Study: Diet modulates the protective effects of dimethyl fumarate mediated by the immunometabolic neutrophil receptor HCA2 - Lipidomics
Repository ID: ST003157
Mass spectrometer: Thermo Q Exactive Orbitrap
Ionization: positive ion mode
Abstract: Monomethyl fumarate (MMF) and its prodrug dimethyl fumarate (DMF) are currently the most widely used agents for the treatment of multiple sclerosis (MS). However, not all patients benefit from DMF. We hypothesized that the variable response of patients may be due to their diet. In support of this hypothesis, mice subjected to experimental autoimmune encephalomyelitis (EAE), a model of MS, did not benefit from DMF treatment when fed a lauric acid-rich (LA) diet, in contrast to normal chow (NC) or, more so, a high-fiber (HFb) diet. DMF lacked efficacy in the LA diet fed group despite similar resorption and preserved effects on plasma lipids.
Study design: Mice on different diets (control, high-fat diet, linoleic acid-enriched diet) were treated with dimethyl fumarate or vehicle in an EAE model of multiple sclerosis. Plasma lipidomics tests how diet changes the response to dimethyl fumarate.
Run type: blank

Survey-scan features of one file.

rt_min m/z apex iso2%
18.27 1203.340 5.1e5 76
18.27 1202.340 4.2e5 -
18.69 1142.373 1.1e6 -
18.69 717.602 4.3e5 11
18.71 1276.358 4.8e5 -
18.87 847.666 4.2e5 15
18.87 842.711 3.8e5 19
19.08 1216.391 6.7e5 -
19.08 1350.376 5.5e5 -
19.28 861.681 4.1e5 18
19.28 856.726 4.1e5 17
19.33 882.740 3.9e5 -
19.33 877.785 3.3e5 19
19.40 1425.394 7.8e5 92
19.40 1424.393 5.5e5 -
19.42 1290.408 4.5e5 -
19.55 745.633 6.5e5 13
19.55 882.740 3.3e5 -
19.55 877.784 3.2e5 18
19.57 740.677 4.4e5 13
19.64 771.648 5.2e5 -
19.64 766.693 4.3e5 -
19.67 870.740 7.2e5 -
19.67 875.695 5.9e5 17
19.69 1498.411 5.3e5 -
19.72 792.708 9.0e5 -
19.72 797.663 8.9e5 -
19.72 1364.426 3.5e5 -
19.80 818.723 5.0e5 -
19.80 823.679 5.0e5 -
19.80 871.742 4.2e5 9
19.90 759.647 4.3e5 14
19.90 754.692 3.5e5 15
19.94 1573.429 8.2e5 101
19.94 1572.428 5.0e5 -
19.94 1439.444 3.8e5 92
19.99 785.663 7.2e5 -
19.99 780.708 5.9e5 -
19.99 884.755 4.7e5 21
19.99 889.711 3.9e5 18
20.05 811.678 8.6e5 -
20.05 806.723 8.5e5 -
20.10 837.694 3.9e5 -
20.12 832.738 3.7e5 -
20.15 1646.447 4.4e5 -
20.22 773.662 1.7e6 15
20.22 768.707 1.7e6 14
20.26 898.777 7.7e5 21
20.28 794.722 2.3e6 -
20.28 799.677 2.1e6 -
20.31 1720.464 4.3e5 -
20.33 549.487 4.2e5 -
20.36 825.693 2.2e6 -
20.38 846.753 1.0e6 -
20.38 851.708 9.2e5 -
20.42 1661.498 3.5e5 101
20.45 820.737 2.9e6 -
20.45 1795.483 6.7e5 -
20.47 782.722 2.1e6 16
20.47 787.677 1.9e6 14
20.47 815.781 1.6e6 16
20.47 1794.482 3.6e5 -
20.47 556.531 3.3e5 -
20.49 872.769 5.2e5 21
20.49 877.724 4.0e5 -
20.49 912.783 2.6e5 -
20.52 808.737 2.7e6 -
20.52 813.693 2.1e6 17
20.54 1735.516 3.1e5 -
20.56 839.708 1.5e6 17
20.56 1870.500 7.4e5 -
20.59 865.724 4.4e5 18
20.61 723.659 1.9e6 -
20.61 860.768 8.9e5 -
20.63 1541.381 2.0e6 -
20.63 1535.420 1.2e6 -
20.67 829.796 1.4e9 17
20.67 570.545 2.8e8 8
20.67 834.750 2.2e8 17
20.67 1646.512 1.3e8 58
20.67 1641.558 1.0e8 60
20.67 828.789 9.0e7 -
20.67 523.470 8.0e7 6
20.67 569.539 2.0e7 -
20.67 1645.498 1.7e7 -
20.67 1640.553 1.3e7 -
20.67 850.725 7.5e6 17
20.67 902.737 6.0e6 26
20.67 857.827 3.8e6 25
20.67 871.815 3.5e6 -
20.67 812.767 3.3e6 28
20.67 1662.489 2.6e6 67
20.67 1038.713 2.2e6 -
20.67 1106.699 1.6e6 -
20.67 885.859 1.5e6 -
20.67 1543.384 9.1e5 -
20.70 833.744 1.6e7 -
20.70 827.783 3.7e6 -
20.70 892.709 1.8e6 -
20.70 834.668 1.8e6 -
